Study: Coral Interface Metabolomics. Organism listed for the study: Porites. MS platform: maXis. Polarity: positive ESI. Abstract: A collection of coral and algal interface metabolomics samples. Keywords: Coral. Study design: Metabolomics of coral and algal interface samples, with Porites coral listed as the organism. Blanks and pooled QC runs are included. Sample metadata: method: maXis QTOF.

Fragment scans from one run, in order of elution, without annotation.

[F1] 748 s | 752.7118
81.031[142];179.108[132];196.865[140];211.043[151];254.821[291];256.822[196];325.058[127];370.743[134];372.738[423];374.738[298];376.736[199];376.793[132];378.731[190];428.706[309];429.738[246];430.697[723];431.873[132];432.694[999];434.692[397];436.682[151];449.255[160];456.840[138];482.729[214];483.692[199];486.656[496];487.700[451];488.657[509];490.653[350]

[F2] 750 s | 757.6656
80.949[144];98.914[157];167.110[144];218.919[155];254.821[239];256.820[214];258.817[292];260.805[192];314.782[234];363.199[139];370.738[144];372.745[267];374.732[248];392.779[137];428.697[557];430.696[367];432.695[310];434.691[579];436.689[287];486.656[506];488.655[915];490.651[999];543.647[161];544.622[157];546.610[400];548.607[263];549.234[139];587.546[144]

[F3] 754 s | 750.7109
147.006[139];150.173[146];198.860[217];222.866[139];254.852[160];256.816[292];258.817[166];275.006[162];292.075[150];316.776[166];369.784[265];370.735[233];372.735[465];374.738[171];374.831[146];427.736[360];428.703[363];429.732[484];430.691[999];430.758[148];431.746[141];432.694[817];434.688[358];483.702[322];485.694[219];486.658[233];488.653[269];711.373[201]

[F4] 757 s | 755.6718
124.089[171];137.072[157];147.016[150];167.051[173];198.863[169];232.089[146];233.189[178];254.824[306];256.821[198];314.782[185];350.933[148];370.742[160];372.736[219];374.739[164];414.232[150];428.694[303];430.696[709];432.697[759];434.694[224];436.701[269];483.699[178];486.657[506];487.691[306];488.654[999];513.724[164];546.608[260];566.395[150];712.400[203]

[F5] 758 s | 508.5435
82.944[148];96.916[108];107.966[145];133.084[110];140.901[141];150.100[120];157.084[169];168.112[162];196.864[122];206.889[131];208.890[113];216.099[108];229.997[155];242.861[141];254.243[103];254.846[106];256.262[267];257.264[246];265.060[169];284.291[141];329.193[117];352.364[115];360.141[120];435.235[150];443.841[152];501.332[117];506.325[113];508.545[999]

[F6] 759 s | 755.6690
80.947[122];196.867[126];254.824[284];255.872[137];256.823[299];372.743[242];376.733[135];428.696[135];430.697[287];432.691[714];434.688[531];436.689[126];466.842[120];483.698[165];485.689[205];486.657[378];487.689[357];488.658[798];490.651[999];492.651[441];494.656[118];537.714[130];544.628[216];546.618[133];655.316[130];711.380[178];712.385[285];712.525[120]

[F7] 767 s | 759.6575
138.904[281];167.050[254];185.910[281];196.860[258];200.859[406];239.095[441];254.820[441];256.817[624];258.817[375];299.054[546];303.057[254];312.784[293];314.771[277];316.771[261];360.166[261];374.732[628];415.041[316];429.086[312];430.698[581];432.690[812];434.694[507];436.676[261];486.658[429];544.618[620];545.650[289];546.609[999];548.612[808];550.607[531]

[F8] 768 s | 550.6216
87.975[151];104.006[120];138.906[147];142.898[134];147.010[136];147.932[127];177.115[109];184.889[136];196.870[113];198.860[463];226.952[122];254.822[138];255.276[134];256.818[207];259.054[122];282.305[118];283.174[162];289.159[113];299.300[134];313.020[116];329.245[113];333.000[113];336.823[129];339.144[116];359.151[120];369.170[118];547.348[118];550.622[999]

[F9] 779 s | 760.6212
89.060[169];196.862[291];198.861[260];216.918[224];254.820[310];256.818[327];312.778[327];314.782[272];316.780[236];370.739[166];376.724[234];381.753[152];428.697[455];430.693[999];432.690[460];434.691[400];486.653[205];487.698[161];488.652[390];490.652[520];490.889[169];518.707[152];544.618[212];546.611[549];548.612[477];548.697[144];550.605[392];604.573[156]

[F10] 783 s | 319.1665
92.114[85];108.059[84];151.110[103];173.102[83];197.097[96];209.128[75];212.110[109];213.115[137];214.107[94];215.130[81];216.117[92];220.092[109];225.107[87];230.076[98];237.112[339];238.112[102];239.088[81];239.119[92];249.113[76];251.109[73];262.103[221];263.111[72];276.115[80];278.142[387];302.138[102];303.136[76];317.150[87];319.167[999]
